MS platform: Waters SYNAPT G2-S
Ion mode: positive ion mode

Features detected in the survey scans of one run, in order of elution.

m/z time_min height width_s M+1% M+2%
285.0971 2.51 3.8e3 33 - -
700.0636 2.51 3.1e3 136 - -
181.1080 2.51 1.9e3 35 - -
333.1613 2.51 1.8e3 25 - -
301.2143 2.51 1.0e3 47 - -
841.2770 2.57 3.1e3 85 - -
288.2161 2.57 2.9e3 30 - -
510.2405 2.57 2.3e3 21 - -
357.1576 2.57 2.3e3 47 - -
280.0961 2.57 1.5e3 126 - -
407.1655 2.57 1.4e3 63 - -
538.1616 2.57 1.3e3 35 - -
684.0902 2.57 1.1e3 33 - -
375.2138 2.57 1.1e3 26 - -
123.9407 2.57 8.9e2 35 - -
122.0713 2.63 3.3e3 30 - -
464.2614 2.63 2.9e3 46 - -
285.3335 2.63 2.0e3 321 - -
657.0716 2.63 2.0e3 38 - -
769.4663 2.63 1.8e3 43 - -
783.1454 2.63 1.6e3 50 - -
580.1404 2.63 1.4e3 38 - -
786.4515 2.63 1.3e3 38 - -
762.2125 2.63 1.3e3 47 - -
428.3707 2.72 4.7e3 37 - -
211.1186 2.72 3.1e3 35 - -
761.4473 2.72 2.5e3 43 47 -
824.5599 2.72 1.5e3 47 - -
326.3769 2.72 1.1e3 85 - -
636.2530 2.78 5.0e3 63 - -
576.2776 2.78 2.6e3 17 - -
531.2107 2.78 1.6e3 25 - -
731.5377 2.78 1.4e3 51 - -
583.2690 2.78 1.3e3 26 - -
552.3068 2.86 5.5e3 72 - -
400.3401 2.86 4.8e3 35 24 -
790.5296 2.86 1.5e3 30 - -
664.3375 2.92 4.3e3 17 - -
319.1142 2.92 3.2e3 42 - -
451.1346 2.92 2.4e3 47 - -
721.1491 2.92 2.0e3 93 - -
770.5105 2.92 1.7e3 59 - -
802.4768 2.92 1.7e3 46 - -
398.3251 2.92 1.6e3 26 - -
539.2469 2.92 1.4e3 47 - -
637.1638 3.01 4.8e3 21 - -
197.1285 3.01 4.6e3 25 - -
701.4016 3.01 4.0e3 21 - -
193.1080 3.01 3.8e3 16 - -
349.1820 3.01 3.6e3 21 - -
533.1756 3.01 3.4e3 30 - -
555.1238 3.01 3.2e3 26 - -
495.1241 3.01 2.8e3 21 - -
238.1291 3.01 2.6e3 26 - -
169.1334 3.01 2.4e3 46 - -
703.1395 3.01 2.1e3 67 - -
457.2690 3.01 2.0e3 72 - -
691.1391 3.01 1.9e3 181 - -
514.3058 3.01 1.7e3 25 - -
550.1525 3.01 1.6e3 38 - -
249.1342 3.01 1.5e3 75 - -
793.1601 3.01 1.4e3 77 - -
469.0723 3.01 1.4e3 93 - -
363.1398 3.01 1.3e3 21 - -
807.2947 3.01 1.1e3 42 - -
226.1798 3.07 5.0e3 25 21 -
209.1533 3.07 3.8e3 26 - -
263.0952 3.07 3.2e3 25 - -
139.0865 3.07 3.0e3 21 - -
125.0708 3.07 2.6e3 25 - -
823.2791 3.07 2.3e3 33 - -
455.2072 3.07 2.3e3 30 - -
552.2761 3.07 2.2e3 33 - -
411.1814 3.07 2.1e3 17 - -
495.1608 3.07 1.8e3 93 - -
688.3432 3.07 1.6e3 56 - -
229.1551 3.07 1.4e3 33 - -
208.0653 3.07 1.3e3 80 - -
137.0458 3.13 4.3e3 26 - -
771.1780 3.13 3.1e3 148 - -
742.0690 3.13 1.9e3 72 - -
550.6257 3.13 1.8e3 316 - -
530.3012 3.13 1.6e3 33 - -
269.2660 3.13 1.1e3 30 - -
650.1654 3.21 5.3e3 80 - -
708.1255 3.21 4.7e3 126 41 53
465.2680 3.21 4.2e3 25 - -
666.1394 3.21 3.8e3 75 34 57
652.1621 3.21 3.0e3 64 - -
753.1163 3.21 2.3e3 77 - -
320.2444 3.21 1.8e3 47 - -
696.4343 3.21 1.8e3 26 - -
518.2314 3.21 1.7e3 59 - -
361.3645 3.21 1.5e3 262 - -
302.1454 3.21 1.0e3 38 - -
665.1819 3.21 9.8e2 35 - -
536.2420 3.27 5.8e3 56 - -
724.0970 3.27 4.1e3 94 - -
726.0955 3.27 3.7e3 110 - -
677.1855 3.27 3.2e3 59 - -
